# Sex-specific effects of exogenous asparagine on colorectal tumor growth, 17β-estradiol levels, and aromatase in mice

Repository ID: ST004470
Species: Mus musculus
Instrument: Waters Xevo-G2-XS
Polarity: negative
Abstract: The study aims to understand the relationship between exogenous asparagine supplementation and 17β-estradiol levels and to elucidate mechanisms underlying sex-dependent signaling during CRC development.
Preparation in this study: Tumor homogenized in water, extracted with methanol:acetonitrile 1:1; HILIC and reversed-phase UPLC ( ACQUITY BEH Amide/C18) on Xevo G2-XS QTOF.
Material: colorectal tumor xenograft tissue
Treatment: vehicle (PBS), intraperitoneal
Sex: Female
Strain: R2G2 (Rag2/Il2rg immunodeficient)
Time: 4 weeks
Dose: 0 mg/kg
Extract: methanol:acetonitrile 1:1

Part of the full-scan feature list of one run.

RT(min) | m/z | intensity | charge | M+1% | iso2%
0.35 | 498.928 | 5.7e3 | - | - | -
0.35 | 186.980 | 2.1e3 | - | - | -
0.35 | 305.080 | 1.3e3 | - | - | -
0.35 | 353.159 | 5.7e3 | 1 | 22 | -
0.35 | 98.948 | 3.2e3 | - | - | -
0.35 | 701.526 | 1.5e3 | - | - | -
0.35 | 778.562 | 1.3e3 | - | - | -
0.35 | 298.939 | 1.2e3 | - | - | -
0.35 | 100.944 | 9.8e2 | - | - | -
0.35 | 262.881 | 9.8e2 | - | - | -
0.36 | 239.066 | 5.6e3 | - | - | -
0.36 | 253.081 | 2.5e3 | - | - | -
0.36 | 756.582 | 9.5e2 | - | - | -
0.36 | 441.198 | 4.6e3 | 1 | 31 | -
0.36 | 283.260 | 3.3e3 | - | - | -
0.36 | 236.978 | 1.6e3 | - | - | -
0.37 | 509.328 | 1.0e4 | 1 | 30 | 16
0.37 | 341.178 | 3.8e3 | 1 | 23 | -
0.37 | 283.108 | 2.9e3 | - | - | -
0.37 | 317.137 | 2.8e3 | 1 | 21 | -
0.37 | 327.160 | 2.3e3 | 1 | 22 | -
0.37 | 530.962 | 2.1e3 | - | - | -
0.37 | 505.333 | 2.0e3 | 1 | 34 | -
0.37 | 612.950 | 1.8e3 | - | - | -
0.37 | 525.262 | 1.6e3 | 1 | 42 | -
0.37 | 374.988 | 9.6e2 | - | - | -
0.37 | 480.965 | 4.7e3 | - | - | -
0.37 | 103.920 | 2.8e3 | - | - | -
0.37 | 594.958 | 2.5e3 | - | - | -
0.37 | 644.953 | 2.1e3 | - | - | -
0.37 | 568.957 | 1.6e3 | - | - | -
0.37 | 107.918 | 1.6e3 | - | - | -
0.37 | 580.958 | 1.2e3 | - | - | -
0.37 | 459.293 | 1.2e3 | - | - | -
0.37 | 214.999 | 1.2e3 | - | - | -
0.37 | 102.921 | 1.1e3 | - | - | -
0.37 | 101.921 | 1.0e3 | - | - | -
0.37 | 313.144 | 9.3e2 | - | - | -
0.38 | 430.970 | 9.8e3 | 1 | 9 | -
0.38 | 444.970 | 8.6e3 | 1 | 10 | -
0.38 | 314.954 | 7.7e3 | 1 | 13 | 14
0.38 | 105.918 | 7.4e3 | - | - | -
0.38 | 337.034 | 7.0e3 | 1 | 16 | -
0.38 | 269.042 | 6.3e3 | 1 | 13 | -
0.38 | 494.967 | 6.0e3 | - | - | -
0.38 | 335.056 | 5.5e3 | 1 | 19 | -
0.38 | 544.963 | 3.6e3 | 1 | 16 | -
0.38 | 257.968 | 3.6e3 | - | - | -
0.38 | 433.211 | 3.2e3 | 1 | 40 | -
0.38 | 530.967 | 2.5e3 | - | - | -
0.38 | 241.007 | 1.7e3 | - | - | -
0.38 | 109.028 | 1.5e3 | - | - | -
0.38 | 694.954 | 1.2e3 | - | - | -
0.38 | 295.838 | 1.1e3 | - | - | -
0.38 | 472.283 | 9.6e2 | - | - | -
0.38 | 344.977 | 9.7e3 | 1 | 8 | 54
0.38 | 308.004 | 5.0e3 | 1 | 18 | -
0.38 | 377.068 | 3.7e3 | - | - | -
0.38 | 393.229 | 2.4e3 | - | - | -
0.38 | 318.977 | 2.3e3 | - | - | -
0.38 | 135.968 | 1.6e3 | - | - | -
0.38 | 228.046 | 1.6e3 | - | - | -
0.38 | 201.022 | 9.8e2 | - | - | -
0.39 | 187.005 | 1.0e4 | - | - | -
0.39 | 244.984 | 1.0e4 | 1 | 6 | -
0.39 | 339.976 | 4.0e3 | - | - | -
0.39 | 352.220 | 2.7e3 | - | - | -
0.39 | 350.122 | 2.3e3 | - | - | -
0.39 | 335.220 | 1.1e3 | - | - | -
0.39 | 485.219 | 9.2e2 | - | - | -
0.40 | 323.187 | 9.7e3 | 1 | 18 | -
0.40 | 661.282 | 5.4e3 | 1 | 36 | 21
0.40 | 294.980 | 3.6e3 | - | - | -
0.40 | 551.280 | 2.5e3 | 1 | 32 | 51
0.40 | 461.126 | 1.8e3 | - | - | -
0.40 | 462.200 | 1.7e3 | - | - | -
0.40 | 273.074 | 1.5e3 | - | - | -
0.40 | 566.248 | 1.4e3 | 1 | 39 | -
0.40 | 301.109 | 9.7e2 | - | - | -
0.40 | 152.011 | 9.4e2 | - | - | -
0.40 | 677.251 | 9.3e2 | - | - | -
0.40 | 132.004 | 9.2e2 | - | - | -
0.40 | 533.290 | 7.9e3 | 1 | 35 | 12
0.40 | 953.591 | 7.7e3 | 1 | 51 | 26
0.40 | 493.335 | 7.2e3 | 1 | 32 | -
0.40 | 731.454 | 6.8e3 | 1 | 48 | -
0.40 | 265.437 | 6.5e3 | - | - | -
0.40 | 153.017 | 5.0e3 | - | - | -
0.40 | 661.435 | 4.7e3 | 1 | 45 | 16
0.40 | 409.259 | 3.6e3 | 1 | 27 | -
0.40 | 547.304 | 3.1e3 | 1 | 29 | -
0.40 | 491.318 | 2.6e3 | 1 | 39 | -
0.40 | 363.016 | 2.4e3 | - | - | -
0.40 | 639.298 | 2.3e3 | - | - | -
0.40 | 759.485 | 2.1e3 | 1 | 53 | -
0.40 | 775.482 | 1.8e3 | - | - | -
0.40 | 299.105 | 1.6e3 | - | - | -
0.40 | 797.461 | 1.4e3 | 1 | 52 | -
0.40 | 781.467 | 1.4e3 | - | - | -
0.40 | 887.537 | 1.3e3 | - | - | -
0.40 | 745.467 | 1.1e3 | 1 | 50 | -
0.40 | 497.288 | 1.1e3 | - | - | -
0.40 | 229.015 | 1.0e3 | - | - | -
0.40 | 222.075 | 9.4e2 | - | - | -
0.41 | 202.999 | 4.5e3 | - | - | -
0.41 | 753.435 | 4.2e3 | 1 | 48 | 25
0.41 | 96.958 | 3.9e3 | - | - | -
0.41 | 243.973 | 3.3e3 | - | - | -
0.41 | 437.254 | 2.8e3 | - | - | -
0.41 | 277.145 | 2.0e3 | - | - | -
0.41 | 549.280 | 1.9e3 | - | - | -
0.41 | 819.505 | 1.7e3 | 1 | 52 | -
0.41 | 461.270 | 1.5e3 | - | - | -
0.41 | 809.333 | 1.4e3 | 1 | 59 | -
0.41 | 969.562 | 1.2e3 | - | - | -
0.41 | 585.394 | 9.6e2 | - | - | -
0.41 | 367.215 | 9.8e3 | - | - | -
0.41 | 457.247 | 6.7e3 | 1 | 36 | -
0.41 | 439.270 | 6.3e3 | 1 | 22 | -
0.41 | 477.299 | 5.0e3 | 1 | 29 | -
0.41 | 939.588 | 4.7e3 | 1 | 59 | -
0.41 | 653.298 | 3.9e3 | - | - | -
0.41 | 263.130 | 2.6e3 | - | - | -
0.41 | 961.571 | 2.2e3 | - | - | -
0.41 | 453.285 | 1.9e3 | - | - | -
0.41 | 368.229 | 1.9e3 | - | - | -
0.41 | 339.005 | 1.8e3 | - | - | -
0.41 | 541.266 | 1.8e3 | - | - | -
0.41 | 558.258 | 1.7e3 | - | - | -
0.41 | 162.053 | 1.5e3 | - | - | -
0.41 | 413.144 | 1.3e3 | - | - | -
0.41 | 435.204 | 1.2e3 | - | - | -
0.41 | 577.318 | 1.1e3 | - | - | -
0.41 | 369.218 | 9.4e2 | - | - | -
0.42 | 242.010 | 7.1e3 | - | - | -
0.42 | 241.141 | 3.4e3 | - | - | -
0.42 | 237.114 | 3.1e3 | - | - | -
0.42 | 289.009 | 1.9e3 | - | - | -
0.42 | 719.323 | 9.7e2 | - | - | -
0.42 | 223.098 | 9.5e2 | - | - | -
0.42 | 202.016 | 9.5e2 | - | - | -
0.42 | 411.238 | 5.8e3 | 1 | 23 | -
0.42 | 421.004 | 1.6e3 | - | - | -
0.42 | 863.537 | 1.1e3 | - | - | -
0.42 | 627.335 | 1.1e3 | - | - | -
0.42 | 375.018 | 9.6e2 | - | - | -
0.43 | 805.506 | 9.1e3 | 1 | 46 | 22
0.43 | 813.476 | 6.0e3 | 1 | 47 | 24
0.43 | 827.490 | 3.7e3 | 1 | 51 | 32
0.43 | 424.173 | 2.2e3 | - | - | -
0.43 | 233.011 | 2.1e3 | - | - | -
0.43 | 459.227 | 1.8e3 | - | - | -
0.43 | 323.998 | 1.8e3 | - | - | -
0.43 | 605.351 | 1.3e3 | - | - | -
0.43 | 613.316 | 1.2e3 | - | - | -
0.43 | 521.161 | 9.4e2 | - | - | -
0.43 | 791.490 | 1.0e4 | 1 | 50 | 24
0.43 | 188.001 | 6.5e3 | - | - | -
0.43 | 407.183 | 4.5e3 | 1 | 26 | -
0.43 | 679.403 | 4.2e3 | 1 | 44 | -
0.43 | 507.312 | 3.2e3 | 1 | 39 | -
0.43 | 495.307 | 2.7e3 | - | - | -
0.43 | 134.005 | 2.1e3 | - | - | -
0.43 | 702.386 | 1.1e3 | - | - | -
0.44 | 687.369 | 6.1e3 | 1 | 44 | -
0.44 | 393.169 | 4.6e3 | 1 | 28 | -
0.44 | 678.310 | 4.3e3 | - | - | -
0.44 | 574.187 | 3.7e3 | 1 | 28 | -
0.44 | 455.266 | 3.2e3 | 1 | 26 | -
0.44 | 215.957 | 3.2e3 | - | - | -
0.44 | 431.224 | 2.9e3 | 1 | 33 | -
0.44 | 205.007 | 1.7e3 | - | - | -
0.44 | 377.233 | 1.5e3 | - | - | -
0.44 | 373.158 | 1.1e3 | - | - | -
0.44 | 552.204 | 1.1e3 | - | - | -
0.44 | 576.147 | 1.1e3 | - | - | -
0.44 | 703.344 | 9.8e2 | - | - | -
0.44 | 442.970 | 9.6e2 | - | - | -
0.44 | 673.353 | 1.0e4 | 1 | 42 | -
0.44 | 327.506 | 8.9e3 | - | - | -
0.44 | 560.173 | 5.9e3 | 1 | 31 | -
0.44 | 327.373 | 5.3e3 | - | - | -
0.44 | 799.462 | 4.3e3 | 1 | 52 | 22
0.44 | 501.310 | 3.2e3 | 1 | 35 | -
0.44 | 700.289 | 3.0e3 | - | - | -
0.44 | 410.160 | 1.9e3 | - | - | -
0.44 | 225.057 | 1.7e3 | - | - | -
0.44 | 739.506 | 1.5e3 | - | - | -
0.44 | 359.143 | 1.5e3 | - | - | -
0.44 | 329.183 | 1.3e3 | - | - | -
0.44 | 591.335 | 1.1e3 | - | - | -
0.44 | 206.993 | 1.1e3 | - | - | -
0.45 | 119.049 | 7.0e3 | - | - | -
0.45 | 349.202 | 6.6e3 | 1 | 19 | -
0.45 | 777.475 | 6.0e3 | 1 | 48 | 22
0.45 | 403.192 | 5.0e3 | 1 | 27 | -
0.45 | 446.991 | 2.6e3 | - | - | -
0.45 | 538.190 | 1.8e3 | - | - | -
0.45 | 170.002 | 1.7e3 | - | - | -
0.45 | 132.044 | 1.6e3 | - | - | -
0.45 | 392.973 | 1.5e3 | - | - | -
0.45 | 345.125 | 1.5e3 | - | - | -
0.45 | 741.522 | 1.4e3 | - | - | -
0.45 | 476.977 | 1.4e3 | - | - | -
0.45 | 335.018 | 1.3e3 | - | - | -
0.45 | 681.404 | 1.1e3 | - | - | -
0.45 | 411.093 | 1.0e3 | - | - | -
0.45 | 277.142 | 7.2e3 | 1 | 20 | -
0.45 | 197.025 | 6.9e3 | 1 | 12 | -
0.45 | 513.307 | 5.7e3 | 1 | 25 | -
0.45 | 546.157 | 5.4e3 | 1 | 31 | 16
0.45 | 785.447 | 2.2e3 | - | - | -
0.45 | 499.295 | 2.1e3 | 1 | 33 | -
0.45 | 527.324 | 2.1e3 | 1 | 32 | -
0.45 | 524.175 | 1.3e3 | - | - | -
0.45 | 562.134 | 1.1e3 | - | - | -
0.45 | 505.244 | 1.1e3 | - | - | -
0.45 | 425.106 | 1.0e3 | - | - | -
0.45 | 582.228 | 9.4e2 | - | - | -
0.46 | 645.323 | 9.2e3 | 1 | 39 | 18
0.46 | 239.995 | 7.0e3 | - | - | -
0.46 | 269.082 | 4.7e3 | - | - | -
0.46 | 609.325 | 4.6e3 | 1 | 37 | 19
0.46 | 631.309 | 3.3e3 | 1 | 45 | -
0.46 | 342.977 | 3.2e3 | - | - | -
0.46 | 391.247 | 2.5e3 | - | - | -
0.46 | 251.144 | 2.3e3 | - | - | -
0.46 | 532.141 | 1.9e3 | - | - | -
0.46 | 675.347 | 1.8e3 | - | - | -
0.46 | 763.455 | 1.7e3 | 1 | 54 | -
0.46 | 726.999 | 1.5e3 | 2 | 84 | -
0.46 | 135.943 | 1.4e3 | - | - | -
0.46 | 713.994 | 1.3e3 | - | - | -
0.46 | 389.179 | 1.2e3 | - | - | -
0.46 | 217.014 | 7.6e3 | 1 | 11 | -
0.46 | 281.141 | 6.5e3 | - | - | -
0.46 | 144.990 | 5.9e3 | - | - | -
0.46 | 669.275 | 3.6e3 | 1 | 41 | -
0.46 | 160.038 | 3.5e3 | - | - | -
0.46 | 396.143 | 2.2e3 | - | - | -
0.46 | 426.978 | 1.7e3 | - | - | -
0.46 | 571.345 | 1.3e3 | - | - | -
0.47 | 315.134 | 9.8e3 | 1 | 15 | -
0.47 | 292.980 | 7.1e3 | - | - | -
0.47 | 557.334 | 2.7e3 | - | - | -
0.47 | 376.982 | 2.6e3 | - | - | -
0.47 | 549.269 | 1.3e3 | - | - | -
0.47 | 543.319 | 1.1e3 | - | - | -
0.47 | 351.987 | 1.1e3 | - | - | -
0.47 | 294.980 | 7.4e3 | - | - | -
0.47 | 529.302 | 5.4e3 | 1 | 29 | -
0.47 | 363.217 | 4.9e3 | - | - | -
0.47 | 1193.929 | 4.0e3 | 1 | 70 | 63
0.47 | 1191.914 | 3.6e3 | 1 | 73 | -
0.47 | 1179.917 | 3.5e3 | 1 | 69 | 81
0.47 | 1167.917 | 2.7e3 | 1 | 74 | 61
0.47 | 1177.903 | 2.3e3 | 1 | 76 | -
0.47 | 1166.903 | 2.2e3 | - | - | -
0.47 | 1153.892 | 1.9e3 | 1 | 67 | -
0.47 | 511.345 | 9.3e2 | - | - | -
0.48 | 295.135 | 8.6e3 | 1 | 19 | -
0.48 | 497.292 | 3.3e3 | - | - | -
0.48 | 236.093 | 2.7e3 | - | - | -
0.48 | 905.690 | 2.3e3 | - | - | -
0.48 | 969.710 | 1.9e3 | - | - | -
0.48 | 825.103 | 9.5e3 | 1 | 43 | 32
0.48 | 242.982 | 8.5e3 | - | - | -
0.48 | 931.702 | 5.0e3 | 1 | 57 | -
0.48 | 335.186 | 4.3e3 | - | - | -
0.48 | 945.716 | 4.1e3 | 1 | 53 | -
0.48 | 797.107 | 4.0e3 | 1 | 45 | -
0.48 | 943.708 | 3.8e3 | 1 | 65 | -
0.48 | 842.092 | 3.7e3 | - | - | -
0.48 | 917.686 | 3.5e3 | 1 | 57 | -
0.48 | 957.715 | 3.4e3 | 1 | 59 | -
0.48 | 839.117 | 3.2e3 | 1 | 54 | -
0.48 | 1013.096 | 3.0e3 | 1 | 56 | 46
0.48 | 959.736 | 2.9e3 | 1 | 58 | 52
0.48 | 933.724 | 2.9e3 | - | - | -
0.48 | 669.082 | 2.8e3 | - | - | -
0.48 | 919.697 | 2.6e3 | - | - | -
0.48 | 955.705 | 2.5e3 | 1 | 69 | -
0.48 | 903.671 | 2.3e3 | - | - | -
0.48 | 271.115 | 2.1e3 | - | - | -
0.48 | 927.674 | 1.9e3 | 1 | 67 | -
0.48 | 301.990 | 1.8e3 | - | - | -
0.48 | 915.066 | 1.7e3 | 1 | 75 | 80
0.48 | 1175.774 | 1.4e3 | 1 | 90 | -
0.48 | 891.668 | 1.3e3 | - | - | -
0.48 | 197.153 | 1.2e3 | - | - | -
0.48 | 1129.742 | 1.2e3 | - | - | -
0.48 | 907.704 | 1.1e3 | - | - | -
0.48 | 869.149 | 1.0e3 | - | - | -
0.48 | 972.726 | 1.0e3 | - | - | -
0.49 | 255.229 | 7.9e3 | - | - | -
0.49 | 713.530 | 7.0e3 | 1 | 46 | -
0.49 | 711.515 | 6.6e3 | - | - | -
0.49 | 855.095 | 6.4e3 | 1 | 52 | 74
0.49 | 701.533 | 5.2e3 | 1 | 43 | -
0.49 | 781.077 | 4.8e3 | 1 | 47 | 31
0.49 | 713.130 | 4.6e3 | 1 | 51 | 56
0.49 | 646.511 | 4.6e3 | - | - | -
0.49 | 929.685 | 4.5e3 | 1 | 57 | -
0.49 | 725.162 | 4.2e3 | 1 | 50 | -
0.49 | 170.984 | 4.2e3 | - | - | -
0.49 | 704.552 | 4.0e3 | - | - | -
0.49 | 715.545 | 3.9e3 | 1 | 48 | -
0.49 | 647.515 | 3.7e3 | 1 | 39 | -
0.49 | 207.100 | 3.7e3 | - | - | -
0.49 | 699.513 | 3.7e3 | - | - | -
0.49 | 244.097 | 3.6e3 | - | - | -
0.49 | 717.561 | 2.8e3 | 1 | 52 | -
0.49 | 759.041 | 2.6e3 | 1 | 54 | -
0.49 | 727.545 | 2.3e3 | - | - | -
0.49 | 671.064 | 2.1e3 | - | - | -
0.49 | 214.932 | 1.7e3 | - | - | -
0.49 | 422.972 | 1.7e3 | - | - | -
0.49 | 773.094 | 1.6e3 | - | - | -
0.49 | 918.090 | 1.5e3 | - | - | -
0.49 | 326.986 | 1.5e3 | - | - | -
0.49 | 1058.082 | 1.4e3 | 1 | 64 | -
0.49 | 557.104 | 6.8e3 | 1 | 40 | -
0.49 | 709.504 | 4.0e3 | 1 | 58 | -
0.49 | 762.067 | 3.6e3 | 1 | 47 | 58
0.49 | 694.566 | 3.4e3 | - | - | -
0.49 | 651.146 | 3.2e3 | 1 | 38 | -
0.49 | 253.215 | 3.0e3 | - | - | -
0.49 | 617.073 | 2.7e3 | 1 | 43 | -
0.49 | 688.052 | 2.3e3 | - | - | -
0.49 | 747.058 | 2.3e3 | - | - | -
0.49 | 775.073 | 2.1e3 | - | - | -
0.49 | 729.561 | 1.6e3 | - | - | -
0.49 | 975.730 | 1.2e3 | - | - | -
0.49 | 776.119 | 1.1e3 | - | - | -
0.50 | 192.987 | 8.3e3 | - | - | -
0.50 | 307.156 | 7.2e3 | 1 | 18 | -
0.50 | 409.309 | 6.2e3 | 1 | 29 | -
0.50 | 615.146 | 3.0e3 | - | - | -
0.50 | 626.503 | 2.9e3 | - | - | -
0.50 | 589.057 | 2.8e3 | - | - | -
0.50 | 561.064 | 2.8e3 | - | - | -
0.50 | 606.047 | 2.7e3 | 1 | 50 | -
0.50 | 707.575 | 2.5e3 | - | - | -
0.50 | 573.327 | 2.2e3 | - | - | -
0.50 | 276.989 | 1.3e3 | - | - | -
0.50 | 696.312 | 1.3e3 | - | - | -
0.50 | 607.454 | 1.1e3 | - | - | -
0.51 | 619.051 | 9.1e3 | 1 | 35 | 29
0.51 | 305.214 | 6.7e3 | - | - | -
0.51 | 599.058 | 6.5e3 | 1 | 29 | -
0.51 | 511.158 | 5.0e3 | 1 | 35 | -
0.51 | 469.034 | 4.0e3 | - | - | -
0.51 | 82.953 | 3.2e3 | - | - | -
0.51 | 319.228 | 3.1e3 | - | - | -
0.51 | 307.009 | 3.0e3 | - | - | -
0.51 | 223.132 | 2.7e3 | - | - | -
0.51 | 605.049 | 2.3e3 | - | - | -
0.51 | 706.565 | 1.9e3 | - | - | -
0.51 | 461.049 | 1.6e3 | - | - | -
0.51 | 202.026 | 1.4e3 | - | - | -
0.51 | 142.990 | 1.4e3 | - | - | -
0.51 | 513.061 | 1.2e3 | - | - | -
0.51 | 717.405 | 9.5e3 | 1 | 41 | -
0.51 | 245.190 | 9.0e3 | - | - | -
0.51 | 394.367 | 8.0e3 | 1 | 28 | -
0.51 | 392.350 | 6.5e3 | 1 | 31 | -
0.51 | 591.038 | 4.3e3 | - | - | -
0.51 | 228.981 | 3.5e3 | - | - | -
0.51 | 571.130 | 3.4e3 | - | - | -
0.51 | 367.024 | 3.3e3 | - | - | -
0.51 | 171.979 | 3.3e3 | - | - | -
0.51 | 366.335 | 3.2e3 | - | - | -
0.51 | 665.056 | 2.3e3 | - | - | -
0.51 | 373.041 | 2.2e3 | - | - | -
0.51 | 299.025 | 2.1e3 | - | - | -
0.51 | 1081.744 | 1.8e3 | 1 | 78 | -
0.51 | 463.028 | 1.7e3 | - | - | -
0.51 | 163.111 | 1.7e3 | - | - | -
0.51 | 682.049 | 1.5e3 | - | - | -
0.51 | 84.950 | 1.5e3 | - | - | -
0.52 | 291.196 | 1.0e4 | - | - | -
0.52 | 696.045 | 1.0e4 | - | - | -
0.52 | 321.171 | 8.6e3 | 1 | 17 | -
0.52 | 305.029 | 7.9e3 | - | - | -
0.52 | 247.168 | 7.3e3 | - | - | -
0.52 | 261.221 | 7.2e3 | - | - | -
0.52 | 741.428 | 6.8e3 | 1 | 41 | -
0.52 | 417.235 | 6.6e3 | - | - | -
0.52 | 165.038 | 6.0e3 | - | - | -
0.52 | 731.399 | 4.3e3 | 1 | 40 | 47
0.52 | 428.871 | 3.8e3 | - | - | -
0.52 | 430.869 | 3.0e3 | - | - | -
0.52 | 112.984 | 2.7e3 | - | - | -
0.52 | 657.507 | 2.6e3 | - | - | -
0.52 | 1055.727 | 2.3e3 | 1 | 73 | -
0.52 | 426.874 | 2.0e3 | - | - | -
0.52 | 413.121 | 1.6e3 | - | - | -
0.52 | 723.517 | 1.4e3 | - | - | -
0.52 | 683.295 | 1.4e3 | - | - | -
0.53 | 703.547 | 1.0e4 | - | - | -
